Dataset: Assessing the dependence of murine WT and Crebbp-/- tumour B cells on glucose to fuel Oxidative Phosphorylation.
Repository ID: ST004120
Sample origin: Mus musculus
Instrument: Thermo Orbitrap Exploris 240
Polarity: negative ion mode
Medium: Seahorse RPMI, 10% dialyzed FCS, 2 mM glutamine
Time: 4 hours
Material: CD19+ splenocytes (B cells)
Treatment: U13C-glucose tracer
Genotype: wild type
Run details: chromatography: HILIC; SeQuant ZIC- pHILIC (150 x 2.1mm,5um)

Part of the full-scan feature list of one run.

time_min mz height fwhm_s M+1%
7.72 310.902 3.9e4 12 -
7.72 210.932 3.5e4 13 -
7.72 235.121 3.2e4 33 -
7.74 154.062 1.1e5 26 -
7.74 174.955 1.0e5 13 -
7.74 165.058 1.0e5 23 -
7.74 290.029 7.8e4 11 -
7.74 250.948 3.2e4 15 -
7.77 168.050 2.3e5 40 -
7.77 331.145 1.5e5 9 -
7.77 589.220 5.3e4 10 -
7.77 545.193 4.2e4 10 -
7.77 197.958 3.2e4 51 -
7.78 334.105 4.1e5 10 -
7.78 207.036 1.9e5 10 -
7.78 397.004 1.4e5 10 -
7.78 356.087 1.2e5 11 -
7.78 273.008 6.5e4 11 -
7.78 229.044 5.6e4 9 -
7.78 241.012 5.0e4 12 -
7.78 225.034 4.2e4 7 -
7.78 230.039 3.4e4 8 -
7.78 341.009 3.1e4 7 -
7.80 567.238 1.8e5 8 -
7.80 201.019 1.3e5 10 -
7.80 320.026 1.0e5 10 -
7.80 503.146 7.0e4 7 -
7.80 324.044 5.7e4 10 -
7.80 183.018 4.8e4 10 -
7.80 357.077 4.7e4 7 -
7.80 476.108 4.4e4 8 -
7.80 502.156 3.9e4 7 -
7.80 361.166 3.9e4 8 -
7.80 175.061 3.8e4 147 -
7.80 329.087 3.4e4 5 -
7.80 342.998 3.3e4 115 -
7.80 394.097 3.1e4 11 -
7.81 239.140 2.9e5 152 -
7.81 150.079 2.8e5 8 -
7.81 272.883 2.1e5 4 -
